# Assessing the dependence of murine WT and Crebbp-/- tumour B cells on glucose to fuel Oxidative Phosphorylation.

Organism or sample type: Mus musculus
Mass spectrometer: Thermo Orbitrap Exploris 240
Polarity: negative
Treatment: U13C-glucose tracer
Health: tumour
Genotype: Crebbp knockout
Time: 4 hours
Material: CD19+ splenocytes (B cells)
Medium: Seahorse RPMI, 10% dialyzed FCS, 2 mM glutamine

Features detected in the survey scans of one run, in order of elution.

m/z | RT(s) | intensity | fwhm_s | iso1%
169.123 | 400 | 3.8e4 | 97 | -
99.009 | 401 | 2.6e5 | 44 | -
173.009 | 401 | 2.5e5 | 14 | -
184.062 | 401 | 2.0e5 | 99 | -
215.056 | 401 | 2.0e5 | 9 | -
310.130 | 401 | 1.3e5 | 8 | -
140.072 | 401 | 1.3e5 | 102 | -
268.901 | 401 | 1.2e5 | 6 | -
228.009 | 401 | 1.2e5 | 10 | -
243.087 | 401 | 1.0e5 | 24 | -
386.182 | 401 | 8.5e4 | 45 | -
726.192 | 401 | 7.7e4 | 6 | -
311.114 | 401 | 7.1e4 | 11 | -
190.036 | 401 | 6.6e4 | 11 | -
216.088 | 401 | 6.3e4 | 7 | -
189.077 | 401 | 5.9e4 | 6 | -
127.040 | 401 | 5.8e4 | 130 | -
422.159 | 401 | 5.6e4 | 6 | -
270.898 | 401 | 5.4e4 | 6 | -
206.031 | 401 | 5.2e4 | 6 | -
326.125 | 401 | 5.2e4 | 6 | -
275.955 | 401 | 4.5e4 | 6 | -
103.040 | 401 | 4.3e4 | 81 | -
239.112 | 401 | 4.2e4 | 88 | -
329.153 | 401 | 4.0e4 | 4 | -
273.076 | 401 | 3.9e4 | 38 | -
201.113 | 401 | 3.7e4 | 12 | -
542.007 | 401 | 3.7e4 | 6 | -
167.837 | 402 | 3.4e5 | 11 | -
169.834 | 402 | 3.3e5 | 11 | -
226.012 | 402 | 2.9e5 | 6 | -
174.829 | 402 | 1.3e5 | 13 | -
172.832 | 402 | 7.3e4 | 13 | -
140.035 | 402 | 4.7e4 | 22 | -
74.962 | 402 | 4.4e4 | 22 | -
225.186 | 402 | 4.0e4 | 19 | -
134.866 | 402 | 4.0e4 | 42 | -
186.077 | 402 | 3.9e4 | 8 | -
175.061 | 402 | 3.9e4 | 146 | -
170.833 | 403 | 5.1e5 | 12 | -
